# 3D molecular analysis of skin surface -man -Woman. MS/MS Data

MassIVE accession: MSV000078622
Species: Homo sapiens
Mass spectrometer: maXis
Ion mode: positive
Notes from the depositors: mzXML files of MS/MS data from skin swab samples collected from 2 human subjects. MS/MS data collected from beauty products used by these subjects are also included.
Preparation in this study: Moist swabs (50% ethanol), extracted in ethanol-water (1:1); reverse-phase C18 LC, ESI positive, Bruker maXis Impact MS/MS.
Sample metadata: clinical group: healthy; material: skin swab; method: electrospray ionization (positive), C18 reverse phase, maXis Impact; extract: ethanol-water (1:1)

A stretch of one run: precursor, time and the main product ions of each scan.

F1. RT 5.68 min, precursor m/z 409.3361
m/z (Th)	Int.
378.698	100
365.201	79
364.156	85
348.319	64
346.164	88
336.967	56
331.267	74
282.348	74
273.201	48
209.169	76
202.933	68
155.061	77
139.112	58
120.081	67

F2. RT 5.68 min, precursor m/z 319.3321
m/z (Th)	Int.
317.320	100
317.283	45
309.157	31
296.165	29
281.169	29
258.271	37
243.854	19
236.906	51
224.110	55
209.042	21
154.853	41
139.117	53
139.079	43
107.073	5

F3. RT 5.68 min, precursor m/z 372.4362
m/z (Th)	Int.
360.187	81
353.220	65
342.196	100
335.292	70
325.164	63
298.293	74
293.211	88
287.737	63
268.261	77
228.995	65
209.177	100
179.066	82
171.099	68
125.095	68

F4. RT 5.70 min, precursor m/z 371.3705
m/z (Th)	Int.
360.142	100
352.203	54
351.173	52
317.218	64
311.122	65
280.122	81
268.264	68
267.170	54
253.189	72
191.023	70
155.140	77
147.074	61
142.931	74
129.070	61

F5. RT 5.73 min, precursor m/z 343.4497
m/z (Th)	Int.
327.252	21
326.293	34
306.117	24
296.683	19
290.159	23
283.278	42
282.279	100
269.092	18
265.177	21
255.223	20
240.226	20
209.152	24
109.101	37
91.054	21

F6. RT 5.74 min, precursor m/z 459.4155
m/z (Th)	Int.
457.275	76
456.745	30
449.781	33
430.668	39
419.097	38
414.138	37
402.262	32
400.177	29
369.255	33
367.166	33
277.090	30
235.121	33
199.166	100
175.097	31

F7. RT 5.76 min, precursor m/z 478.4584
m/z (Th)	Int.
475.276	46
470.762	43
466.902	43
431.155	38
427.239	38
412.265	43
401.224	44
355.029	38
339.250	72
337.277	100
269.001	39
199.167	37
149.059	43
76.037	37

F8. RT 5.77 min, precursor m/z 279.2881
m/z (Th)	Int.
277.106	74
235.167	79
229.739	82
221.031	100
220.987	52
206.956	89
202.084	74
177.984	73
175.144	69
167.140	87
151.110	69
147.117	81
125.002	63
102.985	63

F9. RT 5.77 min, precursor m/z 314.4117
m/z (Th)	Int.
312.191	21
305.143	26
296.292	100
277.216	23
268.261	22
253.171	20
233.069	28
226.844	23
221.191	26
191.200	30
165.157	26
149.059	31
131.003	22
107.051	23

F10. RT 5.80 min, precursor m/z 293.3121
m/z (Th)	Int.
291.194	25
279.008	27
276.206	28
275.199	55
274.222	28
254.966	32
235.042	29
227.126	32
160.132	100
155.034	25
151.110	71
147.113	34
142.121	33
108.087	24

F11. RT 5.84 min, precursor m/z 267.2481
m/z (Th)	Int.
265.219	22
216.962	63
211.104	67
167.001	53
160.133	94
128.988	100
126.868	61

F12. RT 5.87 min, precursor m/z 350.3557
m/z (Th)	Int.
348.189	32
311.207	38
291.190	36
285.204	29
278.071	34
268.228	38
237.982	30
209.077	43
168.922	30
160.119	33
141.043	31
140.036	100
113.989	35
110.984	28

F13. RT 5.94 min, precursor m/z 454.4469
m/z (Th)	Int.
437.281	27
436.269	21
396.033	15
394.257	16
323.137	18
315.280	16
314.275	24
313.273	100
258.727	14
231.981	16
224.066	16
216.062	14
198.051	15
171.107	14

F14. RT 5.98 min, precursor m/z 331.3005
m/z (Th)	Int.
315.141	78
313.187	80
311.236	96
286.153	93
278.224	100
268.701	100
267.193	70
231.053	87
210.989	93
210.152	78
207.108	89
201.841	65
125.093	78
118.919	80

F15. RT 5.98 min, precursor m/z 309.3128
m/z (Th)	Int.
307.170	36
296.008	27
292.196	63
291.193	100
245.186	31
227.069	30
209.111	30
193.075	40
166.094	39
165.085	37
153.097	40
137.097	40
115.050	36
100.080	29

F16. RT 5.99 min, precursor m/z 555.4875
m/z (Th)	Int.
539.351	62
535.003	62
522.242	43
520.293	54
514.305	50
462.753	43
425.279	42
327.202	43
315.657	49
299.135	44
265.170	49
227.200	100
134.105	45
87.045	52

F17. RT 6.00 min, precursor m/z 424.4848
m/z (Th)	Int.
422.199	100
421.283	60
420.006	59
417.067	69
415.260	90
407.270	59
389.273	74
388.834	62
385.990	59
385.233	86
370.170	69
304.925	76
213.043	98
109.099	62

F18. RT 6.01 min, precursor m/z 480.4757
m/z (Th)	Int.
478.936	40
478.279	56
432.735	31
425.255	31
423.254	31
397.145	35
385.685	40
340.291	62
339.286	100
337.212	31
227.196	35
193.020	38
127.075	32
125.062	36

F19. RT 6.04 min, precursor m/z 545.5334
m/z (Th)	Int.
543.812	91
537.325	88
516.049	100
507.492	92
498.259	89
489.987	75
447.261	73
404.148	95
389.698	80
347.110	78
339.306	83
309.179	84
248.159	88
199.159	78

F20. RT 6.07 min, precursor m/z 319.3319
m/z (Th)	Int.
317.130	83
302.207	65
301.207	97
288.140	64
274.098	83
262.134	65
261.184	53
256.236	100
212.153	68
200.016	53
146.082	59
133.087	65
127.136	50
106.082	64

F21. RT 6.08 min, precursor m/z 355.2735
m/z (Th)	Int.
338.333	53
337.260	47
331.206	61
316.171	60
307.181	46
295.280	100
295.246	53
282.275	57
282.245	59
279.131	47
269.237	65
267.164	64
193.153	64
151.108	49

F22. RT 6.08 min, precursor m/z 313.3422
m/z (Th)	Int.
309.683	58
305.760	58
298.300	56
284.990	16
284.718	21
262.143	60
256.153	100
239.047	75
223.126	44
201.166	91
195.049	88
167.176	74
124.991	70
106.085	74

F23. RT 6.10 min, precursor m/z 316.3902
m/z (Th)	Int.
314.246	85
298.301	68
295.192	91
295.127	60
284.292	89
278.235	74
257.263	77
255.234	87
232.068	100
229.047	98
227.160	62
173.041	72
160.012	92
106.086	96

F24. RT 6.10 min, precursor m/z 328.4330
m/z (Th)	Int.
313.171	14
312.307	15
311.313	24
310.384	17
310.310	100
293.304	14
292.290	14
287.293	14
285.279	16
240.242	15
234.159	15
211.945	17
189.106	15
138.138	14

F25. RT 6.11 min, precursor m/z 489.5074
m/z (Th)	Int.
486.273	75
473.315	71
430.252	77
429.287	85
424.181	83
382.699	86
357.193	82
357.133	72
324.197	72
324.168	65
233.091	100
226.956	97
221.136	74
95.049	77

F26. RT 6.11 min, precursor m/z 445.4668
m/z (Th)	Int.
437.194	98
426.319	60
425.137	62
404.217	63
364.173	100
340.925	70
331.058	70
312.182	87
297.761	65
194.158	67
175.145	82
117.895	63
115.061	80
98.044	85

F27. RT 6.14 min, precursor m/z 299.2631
m/z (Th)	Int.
297.229	92
267.193	98
258.954	100
257.245	83
253.057	88
238.017	73
237.036	100
235.207	69
199.881	23
191.051	81
178.194	33
131.928	96

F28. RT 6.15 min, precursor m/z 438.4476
m/z (Th)	Int.
429.414	100
419.314	63
359.203	56
354.149	70
349.174	63
331.192	70
327.141	63
266.306	58
262.949	68
251.165	61
232.860	69
201.169	54
173.015	87
111.112	65

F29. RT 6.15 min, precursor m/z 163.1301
m/z (Th)	Int.
163.128	29
161.103	100
146.077	29
145.928	31
145.076	31
134.094	29
133.034	20
132.081	29
125.987	31
109.074	33
105.033	47
85.068	41

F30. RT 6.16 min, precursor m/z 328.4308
m/z (Th)	Int.
311.306	70
310.307	100
310.079	24
303.298	24
296.283	24
290.149	24
286.281	27
280.300	24
275.258	24
226.045	26
218.077	22
179.010	32
159.014	22
83.062	26

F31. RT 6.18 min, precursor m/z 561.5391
m/z (Th)	Int.
559.375	97
535.791	78
514.591	76
473.228	76
424.341	73
405.310	78
398.989	75
341.208	98
314.274	75
261.184	76
257.154	76
228.138	89
227.199	100
165.073	87

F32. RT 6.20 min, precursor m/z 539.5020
m/z (Th)	Int.
537.291	94
523.326	59
502.305	69
495.788	74
494.097	60
469.344	60
445.152	62
385.210	62
309.232	63
266.206	71
227.202	100
225.105	59
180.112	67
171.107	69

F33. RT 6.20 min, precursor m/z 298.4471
m/z (Th)	Int.
290.763	29
289.188	48
275.252	61
273.104	42
257.253	63
253.247	95
206.985	69
192.178	63
184.072	53
135.115	100
122.107	82
121.105	92
119.084	77
113.092	48

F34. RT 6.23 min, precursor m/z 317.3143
m/z (Th)	Int.
317.318	88
315.301	73
315.223	76
315.107	55
263.243	74
259.037	67
247.019	92
239.241	59
230.830	73
222.009	78
218.157	80
216.125	71
173.039	100
172.939	57

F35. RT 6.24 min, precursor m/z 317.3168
m/z (Th)	Int.
315.219	71
311.251	94
295.013	51
288.150	75
281.163	96
250.837	53
241.954	86
228.006	71
195.205	98
134.999	67
128.149	100

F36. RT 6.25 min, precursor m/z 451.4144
m/z (Th)	Int.
449.289	91
446.475	56
398.087	73
393.250	58
345.681	59
302.183	73
293.154	56
239.090	62
228.207	100
227.200	92
173.130	57
162.988	55
121.102	57
114.110	57

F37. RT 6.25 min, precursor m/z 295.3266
m/z (Th)	Int.
293.245	28
277.213	30
243.209	29
231.169	34
179.139	30
177.162	33
171.097	34
165.121	36
161.129	33
161.088	27
160.130	100
155.109	27
154.070	31
137.097	37

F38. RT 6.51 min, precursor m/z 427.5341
m/z (Th)	Int.
398.707	3
375.246	3
351.111	3
326.333	5
325.328	27
324.324	100
311.307	3
309.278	6
288.907	3
271.144	3
257.311	3
147.111	4
144.097	3
109.074	3

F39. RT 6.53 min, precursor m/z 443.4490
m/z (Th)	Int.
441.764	67
441.262	100
425.248	27
369.184	26
353.969	27
347.103	37
309.204	28
242.843	28
234.750	29
209.155	30
175.089	41
133.080	26
130.969	27
118.083	28

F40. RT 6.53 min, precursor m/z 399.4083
m/z (Th)	Int.
397.710	87
397.238	68
389.224	84
380.219	87
339.152	85
337.231	55
325.876	55
321.276	94
320.303	68
317.159	79
297.174	77
296.297	73
211.102	100
95.087	52

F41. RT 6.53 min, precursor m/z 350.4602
m/z (Th)	Int.
335.261	68
321.308	100
312.083	53
310.160	61
306.031	58
289.157	53
262.992	64
239.118	54
236.112	56
188.109	68
169.117	76
130.969	63
123.120	55
111.037	56

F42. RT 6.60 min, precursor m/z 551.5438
m/z (Th)	Int.
549.307	25
548.970	22
548.774	28
535.647	27
474.353	78
473.341	100
468.391	25
465.249	56
295.222	25
271.150	23
224.155	22
210.135	24
187.841	26
184.794	30

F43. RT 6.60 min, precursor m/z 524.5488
m/z (Th)	Int.
522.379	71
509.102	100
454.228	71
433.237	63
429.138	70
369.715	66
369.053	77
227.127	64
221.138	71
184.079	73
166.059	66
165.124	77
124.998	64
122.102	78

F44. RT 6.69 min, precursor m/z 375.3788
m/z (Th)	Int.
333.191	40
325.000	36
273.212	43
271.102	63
265.152	43
252.827	43
209.187	42
179.970	35
140.032	100
139.150	47
129.956	45
128.118	36
115.039	54
102.953	42

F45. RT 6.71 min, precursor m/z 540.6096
m/z (Th)	Int.
538.286	60
537.352	100
510.820	69
509.988	67
440.942	60
383.248	60
343.229	67
341.219	61
340.319	85
330.885	68
284.267	74
276.152	61
253.146	61
123.111	58

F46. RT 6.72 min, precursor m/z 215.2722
m/z (Th)	Int.
213.145	82
198.023	82
197.039	78
196.114	92
195.169	90
174.989	93
173.083	100
167.908	73
157.123	70
153.076	78
125.985	73
117.093	77
117.078	77
107.084	70

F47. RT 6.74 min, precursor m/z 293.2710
m/z (Th)	Int.
277.104	16
273.209	14
266.222	13
265.100	13
203.184	16
185.040	17
181.120	20
177.004	13
167.066	23
161.137	20
160.132	100
105.131	15

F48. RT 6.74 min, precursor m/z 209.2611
m/z (Th)	Int.
205.137	63
191.174	63
174.992	45
168.101	65
148.104	100
121.097	58
110.101	57

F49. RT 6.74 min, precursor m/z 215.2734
m/z (Th)	Int.
197.151	77
195.180	100
172.095	65
123.081	65
91.054	77

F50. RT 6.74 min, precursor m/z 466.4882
m/z (Th)	Int.
464.303	100
451.311	56
427.286	59
313.333	60
313.213	59
294.317	67
293.212	54
245.069	54
229.927	64
214.100	83
185.027	57
167.197	66
164.075	73
115.005	60

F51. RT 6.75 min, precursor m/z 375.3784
m/z (Th)	Int.
373.317	49
366.192	27
337.180	71
337.129	61
333.013	57
326.667	59
301.174	100
300.166	98
282.219	51
281.250	43
217.068	84
190.066	78
148.005	82

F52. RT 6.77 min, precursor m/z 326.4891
m/z (Th)	Int.
324.265	58
324.190	73
317.191	82
311.195	70
307.192	73
291.123	63
284.185	88
274.698	67
237.226	58
232.800	73
217.047	72
186.225	100
155.007	60
114.100	90

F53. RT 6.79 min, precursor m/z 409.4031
m/z (Th)	Int.
407.299	63
406.745	67
394.355	86
389.164	100
387.208	75
378.231	67
371.174	77
350.269	65
348.320	70
275.955	61
275.146	98
263.172	81
225.026	91
221.135	75

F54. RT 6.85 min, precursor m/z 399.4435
m/z (Th)	Int.
357.197	80
353.407	80
339.253	96
337.976	76
336.295	75
317.211	76
315.237	75
310.303	82
308.864	96
301.166	73
246.200	100
129.099	93
100.076	73
86.107	71

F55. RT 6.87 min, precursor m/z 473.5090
m/z (Th)	Int.
471.268	91
454.079	64
397.209	69
385.303	93
375.287	65
359.260	64
359.207	100
334.248	69
291.215	75
255.230	67
229.197	73
223.173	76
208.169	65
131.067	76

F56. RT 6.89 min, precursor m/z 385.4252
m/z (Th)	Int.
348.854	71
341.141	95
333.669	100
323.970	91
320.071	64
287.187	72
260.981	76
254.874	69
227.057	67
218.854	71
217.076	90
211.976	67
144.154	97
134.999	72

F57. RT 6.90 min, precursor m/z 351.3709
m/z (Th)	Int.
349.177	71
335.296	100
331.292	69
321.957	76
309.200	67
299.742	74
295.269	74
281.203	91
247.216	69
247.159	69
190.051	90
172.129	83
134.996	69
133.990	65

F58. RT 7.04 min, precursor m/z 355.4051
m/z (Th)	Int.
331.302	82
316.195	36
264.242	34
263.234	95
245.226	100
183.802	36
179.180	33
179.135	36
175.144	41
167.037	38
155.128	42
123.115	35
101.037	37
95.085	46

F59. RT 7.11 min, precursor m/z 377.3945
m/z (Th)	Int.
371.715	66
357.211	66
347.841	100
339.258	63
339.189	82
338.174	90
307.087	88
305.356	71
297.081	59
277.094	71
259.296	59
245.299	81
207.062	66
182.120	62

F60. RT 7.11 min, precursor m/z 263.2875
m/z (Th)	Int.
261.194	11
261.149	43
261.131	100
261.100	37
260.898	64
251.726	33
244.284	53
243.072	39
198.043	36
161.946	33
149.067	39
134.999	44
123.113	41
95.091	53

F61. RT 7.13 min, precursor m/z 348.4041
m/z (Th)	Int.
333.307	82
331.228	74
329.694	100
314.835	33
303.215	67
285.874	67
264.960	53
262.975	61
196.090	33
192.084	94
185.203	90
140.893	82

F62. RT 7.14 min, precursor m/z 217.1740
m/z (Th)	Int.
215.085	40
202.102	24
197.114	64
186.116	53
177.101	53
165.103	100
156.096	56
131.008	49
120.905	36

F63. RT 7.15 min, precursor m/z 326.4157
m/z (Th)	Int.
322.797	55
312.291	56
311.282	80
309.283	50
308.293	50
308.253	53
286.278	52
285.276	56
278.202	100
267.200	53
267.161	64
193.156	70
185.027	47
151.142	52

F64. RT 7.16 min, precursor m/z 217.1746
m/z (Th)	Int.
181.117	57
174.987	42
174.103	58
165.101	79
131.001	57
103.971	100
102.064	82
100.992	48

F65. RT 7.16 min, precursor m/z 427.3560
m/z (Th)	Int.
425.358	62
425.279	49
414.669	96
360.971	43
317.190	68
306.920	60
304.241	64
284.349	64
259.226	55
243.122	66
203.014	100
135.006	58
133.105	100
125.062	51

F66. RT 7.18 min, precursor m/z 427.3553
m/z (Th)	Int.
425.276	58
424.398	73
414.204	67
402.203	64
394.763	93
385.194	60
344.191	70
285.047	79
253.194	67
195.086	100
166.087	72
142.936	75
128.957	66
110.974	64

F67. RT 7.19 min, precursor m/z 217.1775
m/z (Th)	Int.
215.082	66
212.223	56
211.205	63
196.997	62
193.131	100
182.115	79
175.110	76
168.943	22
164.100	71
161.008	74
131.850	75
130.999	53
107.926	37
80.002	56

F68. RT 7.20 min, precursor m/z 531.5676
m/z (Th)	Int.
529.434	68
529.337	76
457.316	74
452.863	70
447.219	65
427.294	100
425.485	74
354.280	83
336.059	86
318.876	73
314.930	79
278.895	68
176.987	65
143.131	76

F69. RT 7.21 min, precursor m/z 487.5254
m/z (Th)	Int.
485.785	58
472.297	54
469.374	58
469.335	100
468.327	54
449.798	60
373.263	57
359.362	62
259.085	57
177.112	66
158.064	63
127.070	56
109.062	62
80.036	58

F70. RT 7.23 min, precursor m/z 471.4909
m/z (Th)	Int.
469.385	100
469.120	62
401.106	55
383.088	66
360.309	57
333.270	55
311.163	61
310.181	70
271.928	55
252.109	50
242.139	78
239.231	49
202.099	65
190.131	55

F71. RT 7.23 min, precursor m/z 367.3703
m/z (Th)	Int.
365.247	58
365.195	65
365.142	97
361.860	62
330.881	95
329.174	62
285.139	66
282.128	68
238.134	63
237.174	55
213.093	80
196.048	80
105.074	100
95.050	57

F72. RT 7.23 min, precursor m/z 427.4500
m/z (Th)	Int.
425.296	100
413.289	58
399.736	64
385.124	50
380.312	43
368.236	68
368.041	59
367.251	58
354.085	45
340.201	39
301.212	66
291.154	73
276.786	66
134.101	41

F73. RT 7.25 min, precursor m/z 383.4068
m/z (Th)	Int.
381.305	66
381.290	67
381.279	74
381.244	62
362.652	66
345.171	72
339.255	79
307.754	66
301.043	69
295.041	70
275.081	89
145.014	100
130.995	69
78.996	74

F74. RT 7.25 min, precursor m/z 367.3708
m/z (Th)	Int.
365.323	64
365.260	100
365.145	29
344.166	31
327.052	26
309.165	36
307.300	29
281.150	24
275.196	33
229.035	26
184.989	29
143.005	36
138.021	32
123.116	28

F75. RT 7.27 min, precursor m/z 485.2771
m/z (Th)	Int.
441.289	70
365.274	76
362.231	78
359.189	100
326.174	73
316.192	73
275.140	83
271.151	70
245.137	71
244.956	73
215.056	86
133.084	81
115.912	81
101.058	81

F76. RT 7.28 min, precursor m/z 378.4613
m/z (Th)	Int.
376.654	87
341.208	79
338.054	77
325.122	79
322.930	58
320.820	71
312.977	79
289.249	100
277.880	58
256.733	90
244.991	65
221.174	50
195.116	92
97.896	65

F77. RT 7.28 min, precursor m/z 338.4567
m/z (Th)	Int.
321.318	100
306.125	48
303.303	46
291.164	69
278.942	70
252.925	58
251.244	46
240.230	48
239.235	51
207.008	46
176.882	49
176.783	50
151.091	49
97.065	56

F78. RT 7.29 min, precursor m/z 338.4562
m/z (Th)	Int.
336.384	74
336.286	67
331.189	77
322.322	69
321.311	100
268.265	64
248.956	66
237.220	79
209.924	69
200.986	89
184.175	66
183.105	80
155.141	87
123.118	79

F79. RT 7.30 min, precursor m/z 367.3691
m/z (Th)	Int.
367.366	62
365.264	52
365.215	49
365.133	100
355.270	53
319.723	51
309.208	56
281.207	51
229.162	51
218.890	74
201.056	49
144.064	78
122.961	49
117.035	78

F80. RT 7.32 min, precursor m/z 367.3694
m/z (Th)	Int.
365.383	56
365.270	100
365.223	42
365.133	81
365.074	42
364.964	46
355.747	44
325.988	47
325.324	42
255.031	44
245.160	49
228.187	46
216.140	49
116.973	50

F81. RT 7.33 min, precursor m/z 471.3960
m/z (Th)	Int.
469.375	100
468.781	83
354.678	68
295.189	65
262.215	77
234.952	76
225.113	75
210.115	75
175.050	68
173.081	63
166.095	62
144.945	82
141.139	62
115.080	75

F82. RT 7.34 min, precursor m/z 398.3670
m/z (Th)	Int.
396.383	80
395.378	39
350.326	31
327.287	32
264.958	32
241.101	36
240.100	100
227.851	30
220.250	36
209.061	39
200.147	36
195.106	30
149.024	55
106.074	38

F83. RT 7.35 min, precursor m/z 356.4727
m/z (Th)	Int.
340.351	10
339.343	40
338.339	100
321.312	20
313.290	16
310.305	9
309.727	10
289.910	9
269.748	9
240.231	9
170.146	9
162.905	10
121.120	10
114.090	9

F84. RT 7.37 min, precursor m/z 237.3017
m/z (Th)	Int.
227.908	49
220.995	47
219.210	100
213.074	51
199.064	32
198.083	41
153.126	55
135.117	52
127.109	38

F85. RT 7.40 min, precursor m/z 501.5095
m/z (Th)	Int.
499.374	69
494.826	98
485.311	78
482.334	69
467.280	100
457.341	78
435.184	84
370.245	69
287.163	82
252.176	96
245.076	71
210.018	73
194.029	84
175.101	87

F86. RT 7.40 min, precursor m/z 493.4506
m/z (Th)	Int.
491.336	17
490.299	14
478.827	17
451.200	13
432.216	15
414.334	16
413.388	16
413.322	100
389.398	14
353.277	17
315.275	15
237.206	15
207.204	13
202.890	13

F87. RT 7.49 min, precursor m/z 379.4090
m/z (Th)	Int.
377.262	70
377.190	58
374.188	44
322.202	68
321.231	88
315.886	62
293.261	68
287.200	100
285.879	55
241.210	56
235.132	56
219.123	48
205.877	47
150.976	68

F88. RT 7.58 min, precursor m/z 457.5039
m/z (Th)	Int.
455.193	33
433.193	27
424.785	30
420.351	26
416.765	26
410.193	30
383.904	27
363.423	27
339.333	30
339.073	25
287.068	26
283.264	100
166.090	26
105.078	35

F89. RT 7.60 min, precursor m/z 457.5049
m/z (Th)	Int.
454.778	49
446.741	46
434.913	54
433.271	41
410.894	38
404.797	41
391.189	41
367.919	42
364.215	50
284.270	44
283.250	100
267.158	38
254.135	41
145.011	50

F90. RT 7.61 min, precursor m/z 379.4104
m/z (Th)	Int.
377.253	65
340.146	71
337.209	96
337.177	75
320.015	92
297.041	96
293.202	79
272.036	50
270.817	67
181.080	100
175.095	71
167.066	71
112.957	67
109.103	81

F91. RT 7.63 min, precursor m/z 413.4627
m/z (Th)	Int.
411.355	100
410.745	37
410.132	39
395.416	37
379.208	48
368.107	36
349.908	43
349.257	39
339.351	53
310.287	39
281.170	36
231.079	43
151.091	39
99.038	37
